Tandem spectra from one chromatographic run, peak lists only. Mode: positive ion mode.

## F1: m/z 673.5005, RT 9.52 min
- MAIN PEAKS, above 20% of base peak: 345.2001 363.2144 387.2145 389.2325 391.2460 403.2430 671.4940 673.5012
- OTHER PEAKS, below 20%: 158.9605 221.1257 251.1340 279.1589 301.1742 319.1893 355.2679 357.2704 377.2162 380.8163 395.2560 413.2611 459.3506 540.1931 603.4628 607.4717 608.7385 670.5031 670.6360 671.3893

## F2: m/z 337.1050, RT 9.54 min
- MAIN PEAKS, above 20% of base peak: 337.1033
- OTHER PEAKS, below 20%: 103.9501 335.1694 335.2682

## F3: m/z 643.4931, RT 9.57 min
- MAIN PEAKS, above 20% of base peak: 208.1402 359.2224 641.4858 643.4885
- OTHER PEAKS, below 20%: 95.0484 110.0702 116.0603 233.0765 234.1166 235.1228 255.1480 279.1501 301.1783 318.1720 329.2437 341.2493 343.1839 346.2122 356.2311 361.1812 361.2350 385.2397 391.8502 467.3688 502.4329 575.4692 577.4435 579.4667

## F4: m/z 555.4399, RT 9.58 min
- MAIN PEAKS, above 20% of base peak: 555.4354
- OTHER PEAKS, below 20%: 141.1011 169.0478 200.1788 240.9228 243.1322 244.1395 253.1752 267.1511 273.1513 278.2131 299.3032 311.1864 337.8271 355.2430 372.2317 444.7774 462.7402 462.7893 466.8504 466.8771 474.2567 476.9438 491.7863 529.4983 529.7679 552.4497 553.4193

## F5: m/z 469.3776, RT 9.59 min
- MAIN PEAKS, above 20% of base peak: 469.3820
- OTHER PEAKS, below 20%: 89.0287 157.0995 260.1262 287.1397 287.1761 416.2063 450.9886 467.2678 467.3690

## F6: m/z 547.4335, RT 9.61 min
- MAIN PEAKS, above 20% of base peak: 263.1608 547.4327
- OTHER PEAKS, below 20%: 90.9745 101.0691 149.1351 175.0325 235.1330 264.1667 265.1710 281.1787 282.1744 356.2924 498.7992 544.4146 544.4428 545.4840

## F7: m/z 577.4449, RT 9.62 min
- MAIN PEAKS, above 20% of base peak: 233.1182 235.1325 291.1935 292.1979 390.3007 478.3694 574.4481 575.4575 577.4431
- OTHER PEAKS, below 20%: 167.0673 172.1314 191.1483 212.7703 213.1662 219.1406 291.2287 310.9171 321.2061 389.2900 391.8658 411.2698 451.1739 466.8634 491.3647 511.7798 529.3683 575.5573 575.7107

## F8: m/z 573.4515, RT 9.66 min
- MAIN PEAKS, above 20% of base peak: 263.1630 573.4452
- OTHER PEAKS, below 20%: 109.0256 109.1016 181.0859 195.1533 233.1130 261.1479 264.1638 273.1845 287.1542 289.1568 291.1927 315.1877 340.8683 388.8657 403.2657 405.9792 438.1823 460.8120 484.7259 489.3698 501.8119 571.4189

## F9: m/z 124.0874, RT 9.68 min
- MAIN PEAKS, above 20% of base peak: 124.0868
- OTHER PEAKS, below 20%: 119.9052

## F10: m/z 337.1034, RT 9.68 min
- MAIN PEAKS, above 20% of base peak: 335.1869 337.1076
- OTHER PEAKS, below 20%: 200.0993 201.0121 318.9547

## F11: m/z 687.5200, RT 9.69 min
- MAIN PEAKS, above 20% of base peak: 685.4993 685.5641 687.5158
- OTHER PEAKS, below 20%: 108.0571 133.0998 195.1028 203.1764 221.1544 265.1605 391.2456 401.2239 403.2517 405.2654 429.2599 430.2569 431.2768 511.4608 515.4518 547.4324 561.3917 595.7241 598.4530 642.4927 643.4841 684.4827 684.5624 685.4457 685.7150

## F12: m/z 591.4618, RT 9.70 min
- MAIN PEAKS, above 20% of base peak: 591.4574
- OTHER PEAKS, below 20%: 99.0474 101.0685 118.9719 222.9004 249.1409 279.1666 307.1915 310.3090 331.2139 333.2169 334.2082 338.1154 429.3272 430.8502 442.8034 457.3650 498.8381 521.4039 521.4318 526.7719 544.4667 567.2385 588.4274 588.5509 589.3671 589.4418 589.4835

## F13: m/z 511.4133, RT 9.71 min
- MAIN PEAKS, above 20% of base peak: 511.4146
- OTHER PEAKS, below 20%: 156.1702 158.0185 175.1121 207.0985 262.8631 264.8936 266.9430 282.2845 285.0561 353.8361 402.8445 415.2094 444.7686 469.3637 470.3891 509.4163

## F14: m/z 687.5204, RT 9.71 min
- MAIN PEAKS, above 20% of base peak: 403.2409 431.2757 685.4991 687.5212
- OTHER PEAKS, below 20%: 121.1090 124.0935 266.8673 285.1699 289.1472 291.1599 295.1435 361.2173 373.1950 377.2332 379.2224 389.2432 391.2419 429.2585 429.3279 432.2795 473.3806 503.8032 515.3969 545.4348 575.4902 623.3463 684.4561 684.5259

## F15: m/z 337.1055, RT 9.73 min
- MAIN PEAKS, above 20% of base peak: 270.9810 296.3431 337.1026
- OTHER PEAKS, below 20%: 89.0586 126.9788 268.9973 335.2174 335.2454

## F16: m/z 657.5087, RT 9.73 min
- MAIN PEAKS, above 20% of base peak: 373.2303 657.5039
- OTHER PEAKS, below 20%: 225.1157 229.1354 247.0545 253.1251 273.1765 282.8698 291.1526 315.1617 345.2107 347.1759 347.2180 352.8940 371.2539 374.2356 375.2197 398.8317 399.2604 512.4252 577.2715 580.3940 585.4360 591.4675 621.4154 642.2758 655.4720 655.5274

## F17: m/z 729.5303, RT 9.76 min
- MAIN PEAKS, above 20% of base peak: 417.2308 729.5249
- OTHER PEAKS, below 20%: 143.0980 166.0513 175.1153 259.1693 261.1495 277.1375 301.1749 306.0996 320.1974 385.2412 399.2318 415.2210 444.2811 447.2634 471.2882 473.2761 555.4873 573.4053 665.7443 679.8415 685.5233 720.2834 726.4457 726.5873 727.5258 727.5681

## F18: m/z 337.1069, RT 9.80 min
- MAIN PEAKS, above 20% of base peak: 135.0000 337.1075
- OTHER PEAKS, below 20%: 255.3170 293.0939 326.1966 330.7832

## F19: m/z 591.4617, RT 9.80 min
- MAIN PEAKS, above 20% of base peak: 591.4620
- OTHER PEAKS, below 20%: 109.1185 117.9687 249.1425 278.1850 286.9664 304.1997 331.2231 332.2303 352.9022 363.2142 382.8329 390.8612 391.8594 442.7979 456.9560 461.8011 496.3365 499.9279 525.8600 527.8324 545.4201 588.4182 588.4634 588.5495 589.3359 589.4620 589.5533

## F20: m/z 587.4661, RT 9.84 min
- MAIN PEAKS, above 20% of base peak: 587.4631
- OTHER PEAKS, below 20%: 121.1019 123.0902 218.9158 285.1916 291.1947 322.8710 331.2223 331.3125 332.2238 333.2305 348.2478 395.3739 402.7644 417.9867 453.0302 470.8325 519.4637 520.7585 523.4635 525.7640 526.8234 542.7693 565.8587 584.3997 584.4787 585.4537 585.6521

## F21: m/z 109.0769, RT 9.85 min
- MAIN PEAKS, above 20% of base peak: 109.0750
- OTHER PEAKS, below 20%: 93.0596

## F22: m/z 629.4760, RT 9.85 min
- MAIN PEAKS, above 20% of base peak: 347.2180 627.4604 629.4772
- OTHER PEAKS, below 20%: 80.9479 167.1147 229.1169 280.9060 303.1870 305.1699 315.1517 317.1728 319.1927 322.8622 345.2166 346.2446 348.2205 375.0856 382.8212 384.8299 422.8277 487.3151 512.8490 518.8118 520.7626 560.4989 626.5356 626.8336 627.5151

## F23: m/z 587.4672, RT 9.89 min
- MAIN PEAKS, above 20% of base peak: 331.2223 587.4647
- OTHER PEAKS, below 20%: 147.0027 162.9093 219.0605 273.1473 292.1987 303.1919 326.8478 331.7355 332.2366 385.9669 390.8505 399.7394 417.1266 420.8286 423.8442 456.8167 472.7715 493.8121 502.2076 519.2389 522.7968 540.8006 543.0014 585.3509 585.4514

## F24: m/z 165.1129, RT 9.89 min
- MAIN PEAKS, above 20% of base peak: 124.0860 125.0801 125.0945 147.0879 154.0736 165.1168

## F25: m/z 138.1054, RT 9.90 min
- MAIN PEAKS, above 20% of base peak: 138.1004

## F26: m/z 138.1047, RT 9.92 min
- MAIN PEAKS, above 20% of base peak: 97.0725 138.1035

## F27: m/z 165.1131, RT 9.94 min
- MAIN PEAKS, above 20% of base peak: 124.0863 125.0854 135.0880 144.1029 165.1113
- OTHER PEAKS, below 20%: 126.0856 148.0893

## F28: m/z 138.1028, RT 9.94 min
- MAIN PEAKS, above 20% of base peak: 138.1030
- OTHER PEAKS, below 20%: 80.9475

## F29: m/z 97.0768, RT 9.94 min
- MAIN PEAKS, above 20% of base peak: 97.0764

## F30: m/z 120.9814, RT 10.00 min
- MAIN PEAKS, above 20% of base peak: 84.9601 102.9703 120.9808

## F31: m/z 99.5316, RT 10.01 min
- MAIN PEAKS, above 20% of base peak: 79.0174 88.0233 97.0285
- OTHER PEAKS, below 20%: 87.0035 91.0283

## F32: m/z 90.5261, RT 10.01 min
- MAIN PEAKS, above 20% of base peak: 79.0172 88.0234
- OTHER PEAKS, below 20%: 79.9932 85.5549 88.5279 90.5256

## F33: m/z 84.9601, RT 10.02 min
- MAIN PEAKS, above 20% of base peak: 84.9595
- OTHER PEAKS, below 20%: 85.1986

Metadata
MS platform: maXis
Sample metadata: method: C18 reverse phase, ESI positive, maXis; run type: blank
Study: Shiseido skin samples
Tags: skin, beauty products
